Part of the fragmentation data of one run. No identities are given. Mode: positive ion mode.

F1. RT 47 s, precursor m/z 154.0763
peak 154.0751 100
peak 144.0081 4
peak 143.0105 3
peak 134.0606 10
peak 134.0180 2
peak 133.0188 6
peak 132.0394 2
peak 125.0542 3
peak 125.0013 3
peak 124.9783 3
peak 116.0509 3
peak 114.0433 10
peak 105.0399 11
peak 87.0284 2

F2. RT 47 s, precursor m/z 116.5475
peak 115.0443 4
peak 114.0438 49
peak 105.0707 4
peak 105.0399 100
peak 97.9918 24
peak 96.0341 19

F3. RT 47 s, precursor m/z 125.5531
peak 120.9798 39
peak 118.0065 66
peak 114.0456 67
peak 106.9904 39
peak 106.9621 44
peak 106.9438 37
peak 105.0377 100
peak 100.9933 59
peak 99.0242 42
peak 99.0008 36
peak 97.1114 19
peak 88.9519 40
peak 84.9644 45

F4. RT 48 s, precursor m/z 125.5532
peak 118.0083 33
peak 117.0445 55
peak 115.0109 17
peak 114.0465 25
peak 109.9591 31
peak 107.9720 28
peak 106.9929 100
peak 106.9623 21
peak 105.0395 54
peak 97.0083 33
peak 96.0304 11
peak 88.9557 78

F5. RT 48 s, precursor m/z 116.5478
peak 115.0041 7
peak 114.0439 100
peak 105.1272 5
peak 105.0388 82

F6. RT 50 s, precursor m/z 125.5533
peak 117.0494 31
peak 116.9747 6
peak 114.0417 34
peak 106.9915 20
peak 105.0381 100
peak 102.0333 28
peak 100.9890 24
peak 99.0083 17
peak 97.0202 23
peak 84.9592 21

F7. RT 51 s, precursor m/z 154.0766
peak 154.0756 100
peak 151.0284 4
peak 144.0270 2
peak 136.1048 1
peak 134.9400 1
peak 134.0592 6
peak 133.0177 5
peak 128.9855 1
peak 125.0552 4
peak 115.0068 4
peak 114.0443 7
peak 105.0390 14
peak 96.0337 4
peak 87.0285 3

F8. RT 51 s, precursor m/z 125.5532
peak 123.0507 22
peak 119.0015 9
peak 117.0944 16
peak 117.0476 22
peak 117.0076 9
peak 114.0443 100
peak 105.0381 49
peak 99.0844 15
peak 99.0256 19
peak 99.0028 12
peak 96.0337 21

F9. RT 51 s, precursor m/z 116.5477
peak 115.0071 16
peak 114.0449 100
peak 111.8820 10
peak 105.9391 6
peak 105.0400 84
peak 100.9956 8
peak 99.0369 10
peak 96.0329 17
peak 94.0326 11
peak 87.0288 11

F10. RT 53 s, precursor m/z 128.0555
peak 126.0541 16
peak 123.0473 3
peak 118.0641 7
peak 115.0304 5
peak 115.0054 18
peak 114.0440 100
peak 105.0386 60
peak 104.9069 6
peak 104.8658 4
peak 96.0332 21
peak 87.0289 11

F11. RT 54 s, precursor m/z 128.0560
peak 126.1101 2
peak 126.0537 8
peak 123.0501 7
peak 117.0935 2
peak 117.0460 13
peak 115.0085 26
peak 114.0446 100
peak 108.0408 3
peak 106.0398 5
peak 105.0388 80
peak 99.0080 2
peak 97.0334 5
peak 96.0341 20
peak 87.0268 4

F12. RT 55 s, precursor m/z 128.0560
peak 126.0589 10
peak 123.0496 15
peak 117.0475 16
peak 115.0069 4
peak 114.0450 100
peak 111.9681 4
peak 108.0410 4
peak 107.0362 3
peak 105.0781 4
peak 105.0389 89
peak 104.9188 3
peak 96.0338 18
peak 87.0280 4
peak 78.0219 3

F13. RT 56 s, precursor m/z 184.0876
peak 184.0855 84
peak 177.9781 23
peak 166.9894 50
peak 162.0138 16
peak 159.9663 25
peak 155.0808 34
peak 154.0747 97
peak 144.0275 25
peak 142.9871 18
peak 135.0500 76
peak 133.9813 14
peak 126.0452 100
peak 117.0397 46
peak 97.9673 12

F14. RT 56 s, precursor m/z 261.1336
peak 261.1307 100
peak 250.8658 3
peak 248.9385 3
peak 244.1373 4
peak 243.1367 8
peak 243.0529 3
peak 237.0662 29
peak 232.9682 4
peak 231.9012 3
peak 219.0542 8
peak 209.0709 7
peak 197.1249 7
peak 171.0275 3
peak 132.1070 3

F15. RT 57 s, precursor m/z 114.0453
peak 114.0429 100
peak 105.0360 26
peak 96.0352 79

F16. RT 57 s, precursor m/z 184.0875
peak 184.0901 34
peak 166.9893 9
peak 154.0726 20
peak 145.0253 20
peak 144.0240 24
peak 136.0184 11
peak 135.0265 15
peak 126.0437 100
peak 124.9825 12
peak 115.9715 13
peak 114.0468 11
peak 113.0356 10
peak 105.0364 10
peak 95.0252 15

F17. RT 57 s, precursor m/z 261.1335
peak 261.1312 100
peak 258.9823 3
peak 249.9847 3
peak 243.1423 7
peak 237.0989 3
peak 237.0637 19
peak 230.9379 3
peak 219.0579 20
peak 213.0027 3
peak 209.0696 13
peak 207.0560 8
peak 191.0666 10
peak 181.0428 3
peak 154.0765 4

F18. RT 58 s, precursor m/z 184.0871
peak 184.0862 100
peak 174.0157 9
peak 166.9875 15
peak 154.0742 64
peak 144.0271 31
peak 143.0084 10
peak 135.0512 20
peak 134.0720 9
peak 133.9813 9
peak 131.9809 10
peak 126.0437 97
peak 117.0372 16
peak 113.9644 12
peak 113.0420 9

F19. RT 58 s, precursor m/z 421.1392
peak 378.1839 19
peak 359.8729 11
peak 306.0511 18
peak 305.0533 61
peak 287.0422 100
peak 259.0410 25
peak 242.0418 19
peak 241.0354 90
peak 211.0645 22
peak 207.0345 14
peak 193.0508 10
peak 191.0574 18
peak 173.0522 11
peak 157.0851 30

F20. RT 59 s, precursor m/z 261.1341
peak 261.1302 100
peak 238.0708 3
peak 237.0689 12
peak 222.0613 3
peak 219.9984 3
peak 219.0545 17
peak 209.0728 4
peak 207.0536 6
peak 191.0600 11
peak 171.0319 2
peak 165.0200 2
peak 157.0805 3
peak 151.1122 2
peak 149.0102 3

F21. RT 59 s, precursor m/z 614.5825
peak 547.5271 100
peak 478.2193 12
peak 476.0649 14
peak 458.4589 14
peak 344.9348 16
peak 309.0658 20
peak 308.1422 13
peak 307.1475 34
peak 305.9737 14
peak 281.9473 15
peak 266.9335 14
peak 167.0247 14
peak 154.0763 42
peak 96.9988 15

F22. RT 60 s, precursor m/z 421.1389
peak 421.1358 31
peak 337.0975 11
peak 305.0500 72
peak 294.1207 10
peak 287.0405 100
peak 280.1052 9
peak 262.0966 18
peak 259.0462 25
peak 241.0384 79
peak 212.0691 11
peak 211.0707 28
peak 193.0555 31
peak 191.0596 21
peak 157.0833 59

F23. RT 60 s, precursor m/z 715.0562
peak 582.9619 28
peak 581.9625 30
peak 580.9592 100
peak 484.9683 27
peak 466.9564 22
peak 464.8755 22
peak 446.8628 60
peak 429.8433 9
peak 428.8525 45
peak 410.8381 22
peak 392.8304 18
peak 388.9812 12
peak 374.8177 17
peak 332.8648 13

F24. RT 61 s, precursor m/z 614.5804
peak 578.8764 12
peak 548.0315 13
peak 547.5316 60
peak 513.9717 15
peak 509.3599 13
peak 436.5071 15
peak 369.4571 14
peak 362.3750 12
peak 307.1449 25
peak 301.0632 12
peak 191.0521 18
peak 156.0724 13
peak 154.0744 100
peak 112.9875 11

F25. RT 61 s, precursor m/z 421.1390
peak 421.1331 37
peak 348.1206 11
peak 305.0505 29
peak 287.0442 100
peak 262.0583 10
peak 259.0465 60
peak 242.0379 22
peak 241.0381 97
peak 239.0143 10
peak 222.1644 13
peak 211.0629 21
peak 193.0540 26
peak 190.0439 11
peak 157.0860 51

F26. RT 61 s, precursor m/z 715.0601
peak 582.9508 23
peak 581.9584 24
peak 580.9587 100
peak 562.9471 22
peak 467.9594 19
peak 466.9569 35
peak 464.8719 20
peak 446.8676 56
peak 428.8553 50
peak 410.8425 34
peak 392.8326 40
peak 368.8862 21
peak 332.8631 18
peak 314.8549 17

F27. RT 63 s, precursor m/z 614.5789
peak 556.5328 39
peak 547.5265 100
peak 543.8994 25
peak 521.0562 31
peak 505.2210 29
peak 502.0348 23
peak 458.0417 40
peak 446.9416 23
peak 426.9315 24
peak 340.9786 29
peak 313.8687 26
peak 155.0764 37
peak 154.0763 79
peak 151.0393 22

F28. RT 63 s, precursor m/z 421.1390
peak 376.9369 8
peak 368.8898 10
peak 305.0536 42
peak 303.0915 16
peak 287.0431 41
peak 259.0453 61
peak 241.0345 100
peak 211.0671 42
peak 210.0302 9
peak 193.0552 30
peak 191.0593 8
peak 189.0462 8
peak 182.9911 16
peak 157.0829 24

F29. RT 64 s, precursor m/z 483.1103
peak 464.8760 13
peak 463.8230 8
peak 446.8634 10
peak 435.0069 9
peak 393.0915 8
peak 391.0941 100
peak 367.8963 8
peak 363.1083 10
peak 347.0187 9
peak 321.0133 23
peak 318.9477 8
peak 307.1440 7
peak 293.0201 19
peak 186.9205 9

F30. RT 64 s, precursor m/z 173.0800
peak 173.0793 38
peak 164.1171 5
peak 163.9577 5
peak 156.9601 5
peak 155.9637 6
peak 154.0750 100
peak 148.0509 4
peak 138.9500 5
peak 134.0550 5
peak 133.9798 9
peak 125.0546 12
peak 115.0768 4
peak 105.0370 7
peak 84.9607 9

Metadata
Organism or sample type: Homo sapiens
Instrument: maXis
Preparation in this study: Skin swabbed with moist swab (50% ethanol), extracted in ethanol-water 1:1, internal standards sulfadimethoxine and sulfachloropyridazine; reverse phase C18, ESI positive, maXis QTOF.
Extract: ethanol-water 1:1
Method: C18 reverse phase, ESI positive, maXis
Clinical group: healthy
Material: facial skin swab
Dataset: Shiseido skin samples
Accession: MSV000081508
